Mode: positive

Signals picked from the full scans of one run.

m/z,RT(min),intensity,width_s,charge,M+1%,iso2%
144.982,13.69,1.1e1,6,-,-,-
101.071,13.70,2.4e1,7,-,-,-
473.260,13.70,2.2e1,3,-,-,-
965.532,13.71,3.3e1,6,-,-,-
540.192,13.71,2.5e1,11,-,-,-
493.155,13.71,1.3e1,3,-,-,-
277.217,13.72,1.9e1,3,-,-,-
466.264,13.72,3.5e1,5,-,-,-
291.611,13.72,1.9e1,8,-,-,-
438.383,13.73,1.3e1,4,-,-,-
155.009,13.73,1.0e1,5,-,-,-
101.507,13.74,1.1e1,6,-,-,-
599.395,13.74,1.1e1,5,-,-,-
110.017,13.75,2.6e1,3,-,-,-
117.959,13.75,1.4e1,11,-,-,-
418.252,13.76,2.2e1,6,-,-,-
545.382,13.77,2.6e1,4,-,-,-
158.965,13.77,2.3e1,7,-,-,-
101.075,13.77,2.2e1,5,-,-,-
790.589,13.77,1.5e1,4,-,-,-
263.237,13.78,4.0e1,8,-,-,-
491.175,13.78,2.7e1,4,-,-,-
435.253,13.78,2.2e1,7,-,-,-
333.137,13.78,1.2e1,6,-,-,-
100.952,13.78,1.0e1,6,-,-,-
245.225,13.78,1.0e1,4,-,-,-
541.191,13.78,2.9e1,4,-,-,-
319.295,13.78,2.4e1,7,-,-,-
338.280,13.78,2.3e1,4,-,-,-
165.992,13.78,1.7e1,5,-,-,-
512.400,13.78,1.3e1,3,-,-,-
848.625,13.78,1.1e1,3,-,-,-
140.997,13.80,4.3e1,13,-,-,-
145.959,13.80,3.0e1,8,-,-,-
466.258,13.80,1.9e1,3,-,-,-
280.265,13.82,2.2e1,4,-,-,-
506.246,13.82,1.5e1,3,-,-,-
154.967,13.82,1.3e1,3,-,-,-
545.375,13.83,2.1e1,6,-,-,-
101.070,13.83,1.8e1,2,-,-,-
